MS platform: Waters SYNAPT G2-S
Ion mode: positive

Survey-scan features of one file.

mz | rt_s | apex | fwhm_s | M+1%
115.384 | 796 | 9.6e2 | 19 | -
115.323 | 796 | 7.6e2 | 14 | -
115.675 | 796 | 6.0e2 | 11 | -
182.658 | 796 | 5.9e2 | 22 | -
299.109 | 797 | 1.4e3 | 72 | -
115.746 | 797 | 7.8e2 | 11 | -
180.384 | 797 | 5.4e2 | 16 | -
115.719 | 797 | 5.0e2 | 19 | -
115.240 | 797 | 4.6e2 | 12 | -
182.607 | 797 | 4.3e2 | 21 | -
115.947 | 798 | 6.4e2 | 23 | -
115.773 | 798 | 6.4e2 | 28 | -
182.154 | 798 | 5.5e2 | 5 | -
182.767 | 798 | 5.1e2 | 9 | -
182.745 | 798 | 4.9e2 | 7 | -
115.438 | 798 | 4.8e2 | 6 | -
116.645 | 798 | 4.1e2 | 10 | -
115.730 | 799 | 5.6e2 | 12 | -
116.682 | 799 | 5.2e2 | 14 | -
113.991 | 799 | 4.5e2 | 19 | -
182.755 | 799 | 4.2e2 | 7 | -
117.874 | 799 | 4.0e2 | 7 | -
115.766 | 800 | 9.8e2 | 5 | -
182.666 | 800 | 7.9e2 | 16 | -
182.795 | 800 | 7.3e2 | 17 | -
114.086 | 800 | 5.8e2 | 15 | -
115.892 | 800 | 5.6e2 | 21 | -
115.398 | 800 | 5.1e2 | 19 | -
120.953 | 800 | 4.6e2 | 54 | -
116.676 | 800 | 4.5e2 | 8 | -
182.241 | 800 | 4.2e2 | 18 | -
182.865 | 800 | 3.9e2 | 13 | -
115.715 | 801 | 6.5e2 | 14 | -
115.286 | 801 | 5.9e2 | 24 | -
115.923 | 801 | 5.5e2 | 24 | -
426.735 | 801 | 5.2e2 | 15 | -
114.024 | 801 | 3.9e2 | 10 | -
182.840 | 802 | 7.6e2 | 4 | -
115.882 | 802 | 7.1e2 | 7 | -
115.316 | 802 | 6.8e2 | 12 | -
115.695 | 802 | 5.9e2 | 17 | -
115.609 | 802 | 4.3e2 | 6 | -
182.653 | 803 | 9.6e2 | 4 | -
115.812 | 803 | 8.2e2 | 14 | -
115.737 | 803 | 6.8e2 | 13 | -
114.128 | 803 | 4.7e2 | 23 | -
115.725 | 804 | 1.0e3 | 7 | -
115.297 | 804 | 7.1e2 | 25 | -
182.630 | 804 | 5.4e2 | 13 | -
810.370 | 804 | 4.4e2 | 35 | -
115.264 | 804 | 3.8e2 | 10 | -
115.375 | 805 | 7.3e2 | 11 | -
182.638 | 805 | 5.4e2 | 16 | -
182.686 | 806 | 9.5e2 | 5 | -
182.270 | 806 | 6.2e2 | 14 | -
115.341 | 806 | 6.1e2 | 19 | -
114.151 | 806 | 5.9e2 | 10 | -
115.194 | 806 | 4.7e2 | 11 | -
115.861 | 806 | 4.1e2 | 7 | -
115.246 | 806 | 3.9e2 | 11 | -
115.761 | 808 | 1.0e3 | 7 | -
115.908 | 808 | 6.8e2 | 16 | -
115.793 | 808 | 6.0e2 | 20 | -
115.356 | 808 | 4.8e2 | 17 | -
114.106 | 808 | 4.6e2 | 15 | -
182.616 | 809 | 6.6e2 | 6 | -
182.858 | 809 | 6.1e2 | 8 | -
115.643 | 809 | 5.1e2 | 12 | -
115.601 | 809 | 4.7e2 | 16 | -
115.671 | 809 | 4.1e2 | 18 | -
182.025 | 809 | 4.1e2 | 9 | -
115.677 | 811 | 6.3e2 | 8 | -
115.519 | 811 | 4.9e2 | 18 | -
115.696 | 811 | 4.7e2 | 8 | -
115.334 | 811 | 4.7e2 | 16 | -
115.917 | 811 | 4.4e2 | 12 | -
182.871 | 811 | 4.0e2 | 6 | -
182.834 | 812 | 5.5e2 | 10 | -
115.325 | 812 | 4.0e2 | 10 | -
115.850 | 813 | 5.4e2 | 7 | -
115.830 | 813 | 4.5e2 | 6 | -
115.653 | 814 | 5.8e2 | 17 | -
115.393 | 814 | 5.6e2 | 8 | -
115.683 | 814 | 4.0e2 | 13 | -
182.691 | 814 | 3.9e2 | 10 | -
182.656 | 815 | 6.0e2 | 9 | -
115.705 | 815 | 5.2e2 | 14 | -
182.766 | 815 | 5.1e2 | 7 | -
115.666 | 815 | 4.6e2 | 14 | -
120.541 | 815 | 3.8e2 | 20 | -
115.864 | 816 | 5.9e2 | 9 | -
115.714 | 816 | 5.2e2 | 14 | -
126.023 | 816 | 5.1e2 | 14 | -
189.138 | 816 | 4.1e2 | 8 | -
182.084 | 817 | 4.5e2 | 9 | -
115.591 | 817 | 3.9e2 | 11 | -
182.176 | 818 | 4.9e2 | 6 | -
401.119 | 819 | 7.6e2 | 48 | -
115.728 | 819 | 4.8e2 | 14 | -
686.197 | 820 | 1.1e3 | 22 | -
115.638 | 820 | 5.0e2 | 16 | -
115.721 | 823 | 1.0e3 | 12 | -
236.149 | 823 | 8.8e2 | 16 | -
487.155 | 823 | 5.1e2 | 51 | -
375.097 | 823 | 4.7e2 | 20 | -
143.030 | 823 | 4.4e2 | 11 | -
315.083 | 824 | 1.1e3 | 57 | -
299.149 | 824 | 7.8e2 | 20 | -
385.145 | 824 | 6.9e2 | 27 | -
283.128 | 825 | 4.8e2 | 48 | -
687.193 | 826 | 9.0e2 | 11 | -
227.110 | 826 | 3.9e2 | 14 | -
189.177 | 827 | 5.1e2 | 17 | -
459.472 | 828 | 6.4e2 | 11 | -
126.055 | 829 | 6.4e2 | 14 | -
172.152 | 829 | 4.8e2 | 11 | -
254.102 | 830 | 1.1e3 | 20 | -
136.061 | 830 | 7.3e2 | 30 | -
117.102 | 830 | 4.5e2 | 24 | -
156.065 | 831 | 4.4e2 | 23 | -
226.107 | 832 | 1.7e3 | 26 | -
212.237 | 834 | 4.7e2 | 44 | -
762.216 | 835 | 1.8e3 | 17 | 27
536.158 | 837 | 3.9e2 | 11 | -
100.076 | 838 | 1.5e3 | 33 | -
799.243 | 839 | 4.0e2 | 19 | -
838.229 | 840 | 4.8e2 | 13 | -
763.211 | 841 | 6.4e2 | 16 | 29
422.471 | 842 | 4.6e2 | 16 | -
429.086 | 847 | 4.3e2 | 18 | -
550.629 | 850 | 7.5e2 | 5 | -
417.035 | 850 | 4.6e2 | 22 | -
503.105 | 852 | 4.6e2 | 26 | -
516.539 | 853 | 7.9e2 | 22 | -
355.069 | 854 | 1.8e3 | 150 | -
341.017 | 854 | 1.1e3 | 56 | 36
415.035 | 854 | 9.9e2 | 53 | -
268.978 | 854 | 3.9e2 | 19 | -
326.965 | 855 | 7.2e2 | 46 | -
282.051 | 855 | 5.9e2 | 17 | -
357.066 | 855 | 4.7e2 | 17 | -
570.595 | 858 | 1.2e3 | 31 | 50
285.333 | 859 | 3.9e2 | 32 | -
836.243 | 860 | 8.1e2 | 12 | -
841.666 | 860 | 4.6e2 | 7 | -
843.678 | 860 | 4.6e2 | 23 | 49
820.733 | 860 | 4.0e2 | 4 | -
542.564 | 861 | 5.1e2 | 18 | -
822.746 | 862 | 6.5e2 | 4 | -
817.667 | 862 | 4.3e2 | 11 | -
281.051 | 863 | 1.7e3 | 55 | -
207.032 | 863 | 5.5e2 | 32 | -
820.742 | 863 | 3.9e2 | 12 | -
848.769 | 864 | 4.4e2 | 12 | 55
356.069 | 865 | 7.4e2 | 52 | -
429.088 | 866 | 7.5e2 | 38 | -
357.068 | 866 | 4.7e2 | 15 | 37
843.690 | 866 | 3.8e2 | 23 | -
808.737 | 867 | 5.8e2 | 10 | -
848.760 | 867 | 4.3e2 | 21 | 59
822.752 | 868 | 6.2e2 | 10 | 67
836.769 | 868 | 4.7e2 | 25 | -
522.595 | 870 | 1.1e3 | 36 | -
834.753 | 871 | 4.2e2 | 17 | -
796.739 | 873 | 4.3e2 | 18 | -
537.160 | 875 | 6.1e2 | 12 | 46
523.598 | 876 | 3.9e2 | 34 | -
762.220 | 877 | 1.1e3 | 18 | -
824.765 | 877 | 5.5e2 | 24 | -
810.753 | 877 | 5.2e2 | 15 | -
416.037 | 880 | 5.5e2 | 22 | -
799.245 | 880 | 4.7e2 | 25 | -
845.692 | 880 | 4.1e2 | 30 | -
705.126 | 884 | 4.4e2 | 14 | -
269.303 | 889 | 4.7e2 | 26 | -
282.050 | 889 | 4.0e2 | 11 | -
705.134 | 891 | 6.9e2 | 8 | -
837.237 | 892 | 5.1e2 | 24 | -
800.242 | 892 | 4.4e2 | 20 | -
781.146 | 894 | 4.9e2 | 14 | 49
578.656 | 896 | 4.9e2 | 10 | -
537.168 | 897 | 9.7e2 | 7 | -
689.196 | 897 | 5.4e2 | 5 | -
401.219 | 898 | 4.7e2 | 15 | -
800.250 | 899 | 4.5e2 | 20 | -
528.512 | 907 | 4.4e2 | 26 | -
779.152 | 907 | 4.2e2 | 6 | -
169.133 | 913 | 5.5e2 | 9 | -
537.164 | 916 | 1.3e3 | 50 | -
460.476 | 917 | 4.3e2 | 14 | -
779.154 | 919 | 7.0e2 | 5 | -
182.190 | 922 | 4.6e2 | 11 | -
706.133 | 922 | 4.3e2 | 19 | -
100.076 | 923 | 6.1e2 | 32 | -
801.248 | 924 | 3.9e2 | 8 | -
423.198 | 927 | 7.7e2 | 148 | -
212.237 | 927 | 5.8e2 | 88 | -
389.396 | 929 | 5.0e2 | 8 | -
538.162 | 932 | 9.5e2 | 36 | -
133.064 | 934 | 4.0e2 | 10 | -
